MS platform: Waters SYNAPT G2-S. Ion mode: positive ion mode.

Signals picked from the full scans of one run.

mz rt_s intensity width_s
383.2109 24 6.3e3 18
454.1107 24 6.0e3 9
867.4619 24 6.0e3 6
265.9026 24 5.9e3 6
581.2472 24 5.9e3 8
236.8343 24 5.8e3 16
491.2400 24 5.3e3 14
95.9742 24 5.1e3 12
246.1073 24 4.6e3 11
723.0530 24 4.3e3 5
163.1124 24 4.2e3 9
593.4251 24 4.2e3 13
313.2742 25 1.5e5 18
515.1780 25 1.8e4 14
149.0603 25 1.2e4 14
310.2382 25 1.2e4 14
239.2376 25 1.2e4 17
503.2671 25 1.1e4 29
411.2094 25 1.1e4 13
454.2932 25 1.0e4 16
452.2470 25 9.3e3 17
237.1491 25 9.2e3 14
426.2305 25 8.2e3 12
292.2026 25 8.1e3 10
509.2467 25 8.0e3 14
281.1207 25 7.5e3 16
515.1368 25 7.5e3 10
347.1861 25 7.1e3 17
373.2607 25 7.1e3 13
467.2362 25 6.9e3 15
285.2428 25 6.6e3 16
143.9954 25 6.3e3 15
263.0821 25 6.2e3 10
297.1252 25 5.8e3 13
403.2156 25 5.5e3 24
415.2368 26 2.9e4 19
995.4012 26 1.5e4 13
453.1678 26 1.4e4 17
181.0866 26 7.6e3 14
453.5209 26 7.0e3 14
453.3134 26 6.7e3 16
451.2097 26 5.6e3 20
257.2483 26 4.2e3 19
449.2121 27 8.7e3 31
453.1592 27 7.7e3 19
425.2624 27 6.7e3 30
806.5162 27 5.0e3 14
272.2661 27 4.6e3 27
367.2825 27 4.1e3 27
353.2667 28 1.4e5 21
331.2847 28 1.6e4 20
478.2371 28 6.5e3 17
421.1809 28 6.1e3 18
327.2898 28 4.4e3 28
453.4768 28 3.9e3 10
659.2875 29 9.7e3 38
526.3458 29 8.7e3 25
943.4624 29 7.7e3 19
364.2737 29 7.2e3 19
300.2975 29 7.0e3 34
711.5748 29 5.7e3 20
475.2391 31 4.2e5 23
927.4877 31 6.2e4 18
369.2388 31 1.2e4 25
805.5131 31 8.5e3 21
498.3152 31 5.8e3 29
491.2130 32 8.5e4 27
359.3163 32 4.5e4 34
443.2685 32 3.5e4 37
833.5469 32 1.5e4 22
285.2800 32 7.9e3 34
565.3517 32 4.6e3 19
381.2982 33 2.4e5 38
619.3685 33 3.9e3 60
660.2920 33 3.9e3 26
314.1429 33 2.9e3 6
461.2795 33 2.5e3 12
675.2634 34 3.1e3 20
378.2896 35 5.1e3 20
342.1747 35 3.0e3 32
719.4213 35 2.7e3 18
397.2714 36 2.7e4 46
739.6055 36 6.1e3 28
771.5773 36 3.2e3 5
383.3057 37 1.0e4 37
637.4101 37 3.9e3 8
443.2240 40 3.5e3 47
593.4272 41 3.2e3 24
255.2327 41 2.4e3 17
707.4464 42 4.0e3 48
459.2769 42 3.5e3 5
365.2067 44 4.9e3 27
292.9258 44 2.4e3 9
597.2329 44 2.4e3 15
695.6364 46 2.6e3 9
327.2272 47 5.6e3 36
517.4268 47 4.0e3 60
391.2292 47 3.0e3 17
315.1621 47 2.8e3 23
400.2550 47 2.4e3 28
